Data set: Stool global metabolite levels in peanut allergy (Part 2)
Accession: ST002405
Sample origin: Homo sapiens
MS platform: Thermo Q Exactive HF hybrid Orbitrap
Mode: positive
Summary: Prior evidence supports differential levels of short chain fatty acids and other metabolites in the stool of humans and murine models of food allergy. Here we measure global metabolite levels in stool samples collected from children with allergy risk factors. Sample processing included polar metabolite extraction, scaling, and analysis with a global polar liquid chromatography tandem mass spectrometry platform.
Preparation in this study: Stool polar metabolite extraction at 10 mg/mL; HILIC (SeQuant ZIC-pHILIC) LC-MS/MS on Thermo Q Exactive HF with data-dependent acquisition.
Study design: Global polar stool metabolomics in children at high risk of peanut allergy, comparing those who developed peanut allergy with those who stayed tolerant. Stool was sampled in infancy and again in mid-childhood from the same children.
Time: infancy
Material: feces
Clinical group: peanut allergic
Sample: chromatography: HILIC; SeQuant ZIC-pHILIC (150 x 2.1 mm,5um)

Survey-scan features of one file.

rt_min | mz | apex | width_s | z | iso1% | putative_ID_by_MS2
10.79 | 162.0766 | 1.7e6 | 14 | 1 | 5 |
10.79 | 250.1287 | 1.4e6 | 10 | 1 | 6 | C10H20NO6+
10.79 | 252.1081 | 9.7e5 | 21 | - | - | C9H18NO7+
10.83 | 286.1400 | 5.9e6 | 13 | 1 | 4 | C12H20N3O5+
10.83 | 203.0530 | 1.5e6 | 25 | - | - |
10.83 | 198.0976 | 1.0e6 | 21 | - | - |
10.91 | 120.0659 | 8.5e7 | 15 | 1 | 4 |
10.91 | 74.0608 | 1.9e6 | 15 | - | - |
10.93 | 125.0763 | 7.1e6 | 14 | - | - |
10.93 | 102.0555 | 7.0e6 | 15 | 1 | 2 |
10.93 | 234.0976 | 2.8e6 | 12 | 1 | 4 | C9H16NO6+
10.93 | 230.1330 | 1.2e6 | 22 | 1 | 9 |
10.93 | 158.1180 | 1.2e6 | 19 | - | - |
10.96 | 223.1080 | 4.8e6 | 11 | - | - |
10.99 | 176.0920 | 5.0e7 | 56 | - | - |
10.99 | 165.0882 | 2.0e7 | 16 | - | - |
10.99 | 156.0770 | 1.9e7 | 17 | 1 | 3 |
10.99 | 132.0658 | 6.7e6 | 12 | 1 | 2 |
10.99 | 288.1079 | 4.7e6 | 11 | 1 | 4 | C12H18NO7+
10.99 | 226.0715 | 2.1e6 | 9 | 1 | 6 | C10H12NO5+
11.01 | 189.1238 | 1.1e6 | 16 | 1 | 5 | C8H17N2O3+
11.01 | 91.0593 | 9.7e5 | 8 | - | - |
11.04 | 164.0919 | 1.8e7 | 17 | - | - |
11.04 | 258.1106 | 1.6e6 | 14 | 1 | 4 |
11.11 | 146.0813 | 4.3e7 | 22 | 1 | 4 |
11.11 | 132.0770 | 7.7e6 | 14 | - | - |
11.11 | 90.0712 | 1.3e6 | 6 | 1 | 5 |
11.13 | 90.0400 | 1.5e6 | 9 | 1 | 5 |
11.16 | 264.1191 | 1.0e8 | 17 | 1 | 8 |
11.16 | 295.1137 | 6.0e6 | 14 | 1 | 5 | C10H19N2O8+
11.16 | 131.0820 | 1.0e6 | 16 | - | - |
11.21 | 90.0556 | 2.6e8 | 18 | 1 | 4 |
11.21 | 94.0626 | 1.8e6 | 14 | - | - |
11.23 | 134.0815 | 1.7e6 | 14 | - | - |
11.26 | 229.1297 | 4.4e7 | 18 | 1 | 4 |
11.26 | 129.0661 | 1.1e7 | 15 | 1 | 2 |
11.26 | 217.1299 | 2.1e6 | 15 | 1 | 5 |
11.26 | 90.0400 | 1.6e6 | 4 | - | - |
11.26 | 134.0816 | 1.5e6 | 18 | - | - |
11.30 | 224.0558 | 1.9e6 | 15 | 1 | 9 | C10H10NO5+
11.33 | 90.0402 | 1.2e6 | 9 | - | - |
11.33 | 239.1398 | 1.0e6 | 15 | 1 | 11 | C12H19N2O3+
11.36 | 279.1187 | 1.6e7 | 8 | 1 | 3 |
11.36 | 215.0699 | 2.1e6 | 11 | - | - |
11.36 | 190.0235 | 1.0e6 | 9 | 1 | 5 |
11.36 | 244.2010 | 9.6e5 | 28 | - | - | C12H26N3O2+
11.38 | 190.0712 | 2.5e8 | 14 | 1 | 8 |
11.38 | 172.0606 | 1.5e7 | 13 | 1 | 3 | C7H10NO4+
11.38 | 212.0534 | 7.1e6 | 12 | 1 | 3 |
11.41 | 269.1132 | 1.7e7 | 11 | 1 | 4 | C12H17N2O5+
11.41 | 266.1234 | 8.1e6 | 14 | 1 | 5 |
11.41 | 143.0488 | 4.0e6 | 12 | - | - |
11.41 | 148.0043 | 1.2e6 | 16 | - | - |
11.41 | 131.0536 | 1.1e6 | 12 | 1 | 13 |
11.43 | 126.0222 | 7.2e7 | 14 | 1 | 1 |
11.43 | 120.0659 | 1.1e7 | 14 | 1 | 2 |
11.43 | 251.0372 | 1.4e6 | 11 | - | - |
11.43 | 167.0489 | 1.2e6 | 16 | - | - |
11.43 | 251.0358 | 1.1e6 | 14 | - | - |
11.43 | 244.2028 | 9.7e5 | 28 | - | - | C12H26N3O2+
11.46 | 190.0238 | 1.0e6 | 15 | - | - |
11.49 | 225.1833 | 1.2e6 | 17 | - | - |
11.51 | 147.0766 | 2.6e7 | 14 | - | - |
11.51 | 226.0710 | 6.1e6 | 10 | 1 | 5 |
11.51 | 198.0974 | 1.1e6 | 14 | - | - |
11.54 | 189.1236 | 2.7e7 | 14 | 1 | 3 |
11.54 | 148.0967 | 6.5e6 | 11 | 1 | 5 |
11.54 | 146.0927 | 2.1e6 | 11 | - | - |
11.54 | 449.2410 | 1.2e6 | 14 | 1 | 20 |
11.54 | 267.0985 | 9.8e5 | 13 | - | - |
11.56 | 225.1235 | 4.7e8 | 14 | 1 | 12 | C11H17N2O3+
11.56 | 144.1020 | 4.0e7 | 23 | 1 | 4 |
11.56 | 235.1804 | 2.1e6 | 20 | 1 | 11 | C14H23N2O+
11.56 | 449.2375 | 1.6e6 | 9 | 1 | 15 |
11.56 | 130.0866 | 1.3e6 | 16 | - | - |
11.59 | 146.1179 | 2.1e6 | 7 | - | - |
11.59 | 225.1853 | 1.9e6 | 14 | 1 | 13 |
11.59 | 148.0272 | 1.0e6 | 11 | - | - |
11.62 | 190.1188 | 6.2e6 | 16 | 1 | 5 |
11.65 | 175.0715 | 4.4e7 | 15 | 1 | 3 |
11.65 | 225.0609 | 1.1e6 | 17 | - | - |
11.67 | 175.1079 | 1.6e6 | 15 | - | - |
11.67 | 148.0287 | 1.4e6 | 19 | - | - |
11.70 | 150.0761 | 5.5e6 | 15 | 1 | 6 | C5H12NO4+
11.70 | 171.0767 | 1.4e6 | 32 | - | - |
11.70 | 154.0742 | 9.4e5 | 15 | - | - |
11.73 | 84.0451 | 3.4e7 | 16 | 1 | 2 |
11.73 | 149.0579 | 2.2e6 | 13 | 1 | 12 |
11.75 | 148.0605 | 1.0e9 | 18 | 1 | 6 | glutamic acid, C5H9NO4 [M+H]+
11.75 | 264.1190 | 1.4e8 | 16 | 1 | 3 |
11.75 | 130.0501 | 8.3e7 | 18 | 1 | 3 |
11.75 | 102.0555 | 2.5e7 | 15 | 1 | 1 |
11.78 | 148.0940 | 2.9e6 | 10 | 1 | 10 |
11.81 | 118.1091 | 1.4e6 | 7 | - | - |
11.81 | 104.0897 | 1.3e6 | 8 | - | - |
11.86 | 118.1097 | 3.0e6 | 5 | - | - |
11.86 | 118.0630 | 2.4e6 | 15 | - | - |
11.86 | 104.0898 | 2.3e6 | 13 | - | - |
11.86 | 104.0521 | 1.8e6 | 12 | - | - |
11.86 | 435.1941 | 1.8e6 | 16 | 1 | 8 |
11.86 | 338.1429 | 1.7e6 | 18 | 1 | 20 |
11.86 | 436.1830 | 1.1e6 | 23 | - | - |
11.89 | 104.0711 | 4.2e8 | 18 | 1 | 5 |
11.89 | 86.0607 | 4.3e7 | 18 | 1 | 2 |
11.92 | 87.0447 | 4.9e7 | 18 | 1 | 2 |
11.92 | 118.0633 | 4.3e6 | 12 | - | - |
11.92 | 69.0343 | 2.8e6 | 15 | - | - |
11.92 | 104.0518 | 2.7e6 | 12 | - | - |
11.92 | 118.1102 | 2.3e6 | 20 | 1 | 13 |
11.92 | 338.1458 | 1.4e6 | 18 | 1 | 24 |
11.92 | 104.0910 | 1.4e6 | 8 | - | - |
11.94 | 434.1891 | 2.2e7 | 20 | 1 | 11 |
11.94 | 118.1094 | 4.5e6 | 10 | 1 | 6 |
11.94 | 104.0904 | 2.5e6 | 16 | - | - |
11.94 | 119.0838 | 1.6e6 | 16 | - | - |
11.94 | 212.0560 | 1.1e6 | 13 | - | - |
11.97 | 118.0866 | 7.7e8 | 19 | 1 | 6 | C5H12NO2+
11.97 | 101.0602 | 7.7e7 | 19 | 1 | 4 | C5H9O2+
11.97 | 100.0763 | 5.6e7 | 19 | 1 | 3 |
11.97 | 106.0753 | 1.1e6 | 16 | - | - |
12.00 | 118.0637 | 4.1e6 | 10 | 1 | 7 |
12.06 | 134.0451 | 4.1e6 | 13 | - | - |
12.06 | 118.0640 | 2.7e6 | 8 | 1 | 11 |
12.06 | 118.1103 | 2.6e6 | 11 | 1 | 6 |
12.11 | 230.1865 | 1.8e8 | 18 | 1 | 11 |
12.11 | 225.1238 | 3.1e6 | 20 | - | - |
12.11 | 266.1242 | 2.1e6 | 14 | 1 | 10 | C10H20NO7+
12.11 | 76.0401 | 1.5e6 | 13 | - | - |
12.16 | 255.1336 | 2.7e6 | 13 | 1 | 8 | C12H19N2O4+
12.18 | 106.0504 | 8.2e6 | 13 | 1 | 1 | C3H7NO3 [M+H]+
12.25 | 219.0981 | 1.0e6 | 13 | 1 | 11 |
12.27 | 134.0815 | 5.5e6 | 13 | 1 | 3 |
12.27 | 144.1024 | 1.3e6 | 35 | - | - |
12.29 | 120.0659 | 3.4e6 | 18 | 1 | 2 | C4H10NO3+
12.32 | 176.1032 | 2.8e7 | 16 | 1 | 3 |
12.32 | 259.1406 | 2.0e6 | 12 | 1 | 5 |
12.34 | 159.0768 | 3.7e6 | 15 | 1 | 3 |
12.45 | 160.0972 | 3.1e6 | 15 | 1 | 3 |
12.45 | 171.0267 | 2.8e6 | 11 | 1 | 2 |
12.45 | 173.1652 | 2.7e6 | 38 | 1 | 4 | C9H21N2O+
12.45 | 132.1022 | 2.4e6 | 168 | - | - |
12.55 | 168.0294 | 1.5e7 | 22 | 1 | 5 |
12.59 | 204.0983 | 3.3e6 | 14 | 1 | 2 |
12.61 | 175.0717 | 2.8e6 | 21 | - | - |
12.64 | 192.0869 | 1.2e7 | 16 | 1 | 3 |
12.68 | 134.0815 | 1.6e7 | 14 | 1 | 3 |
12.68 | 116.0711 | 2.1e6 | 16 | - | - |
12.68 | 127.0688 | 1.8e6 | 14 | - | - |
12.76 | 162.0763 | 2.1e7 | 28 | 1 | 5 |
12.82 | 180.0870 | 1.4e7 | 29 | 1 | 4 |
12.91 | 146.1178 | 5.9e6 | 5 | - | - |
12.91 | 225.1235 | 1.7e6 | 4 | - | - |
12.91 | 130.0503 | 1.1e6 | 5 | - | - |
12.95 | 190.1190 | 1.2e6 | 13 | - | - |
13.15 | 218.1503 | 1.2e7 | 15 | 1 | 5 |
13.43 | 161.1287 | 1.0e6 | 24 | 1 | 4 | C7H17N2O2+
13.45 | 203.0530 | 1.3e6 | 14 | 1 | 3 |
13.45 | 142.1230 | 1.2e6 | 27 | 1 | 4 |
13.52 | 219.1343 | 4.3e6 | 14 | 1 | 4 |
13.54 | 247.1404 | 2.2e7 | 15 | 1 | 6 |
13.54 | 144.1022 | 5.7e6 | 26 | 1 | 3 |
13.54 | 204.0508 | 1.1e6 | 12 | 1 | 4 |
13.75 | 122.0968 | 1.0e7 | 48 | - | - |
13.75 | 319.1614 | 7.9e6 | 14 | 1 | 4 | C12H23N4O6+
13.75 | 105.0704 | 4.4e6 | 48 | 1 | 4 |
13.75 | 354.1395 | 1.8e6 | 12 | 1 | 6 |
13.77 | 159.1495 | 4.3e7 | 42 | 1 | 9 |
13.86 | 246.1815 | 2.2e6 | 21 | 1 | 4 |
13.90 | 148.0970 | 1.5e6 | 56 | - | - |
14.03 | 365.1058 | 1.5e6 | 13 | 1 | 5 |
14.03 | 243.0728 | 1.1e6 | 9 | 1 | 4 |
14.05 | 277.1034 | 4.7e6 | 13 | 1 | 3 |
14.05 | 132.1386 | 3.3e6 | 23 | 1 | 4 |
14.20 | 714.2441 | 1.1e6 | 21 | - | - |
14.27 | 205.1186 | 2.3e6 | 13 | 1 | 3 |
14.29 | 114.0918 | 1.6e6 | 61 | - | - |
14.49 | 128.1072 | 1.0e7 | 25 | 1 | 4 |
14.49 | 212.0953 | 9.9e6 | 205 | - | - |
14.51 | 145.1337 | 1.2e8 | 55 | 1 | 8 |
14.59 | 226.1551 | 4.6e6 | 24 | 1 | 4 | C11H20N3O2+
14.73 | 248.0768 | 1.3e6 | 10 | 1 | 4 |
14.75 | 876.2965 | 3.3e6 | 21 | 1 | 28 |
14.89 | 871.3414 | 4.0e6 | 18 | 1 | 26 |
14.89 | 366.1394 | 2.8e6 | 14 | 1 | 5 | C14H24NO10+
14.89 | 854.3143 | 1.1e6 | 20 | 1 | 33 |
14.92 | 512.1979 | 4.0e6 | 14 | 1 | 10 |
15.04 | 86.0971 | 1.6e6 | 31 | - | - |
15.09 | 205.1551 | 1.1e6 | 17 | 1 | 4 | C9H21N2O3+
15.28 | 76.0765 | 8.4e6 | 31 | 1 | 2 |
15.32 | 235.1807 | 4.2e6 | 197 | - | - | C14H23N2O+
15.32 | 89.0716 | 1.6e6 | 21 | 1 | 2 |
15.39 | 188.1157 | 2.2e7 | 15 | 2 | 17 |
15.41 | 375.2238 | 6.3e6 | 13 | 1 | 5 |
15.45 | 92.0712 | 1.8e6 | 23 | - | - |
15.51 | 117.1026 | 6.4e6 | 23 | 1 | 2 |
15.55 | 100.0762 | 4.7e6 | 33 | - | - |
15.55 | 131.1450 | 1.2e6 | 8 | - | - |
15.58 | 131.0907 | 1.3e6 | 9 | - | - |
15.64 | 131.1452 | 1.4e6 | 6 | - | - |
15.66 | 131.0911 | 2.0e6 | 18 | 1 | 8 |
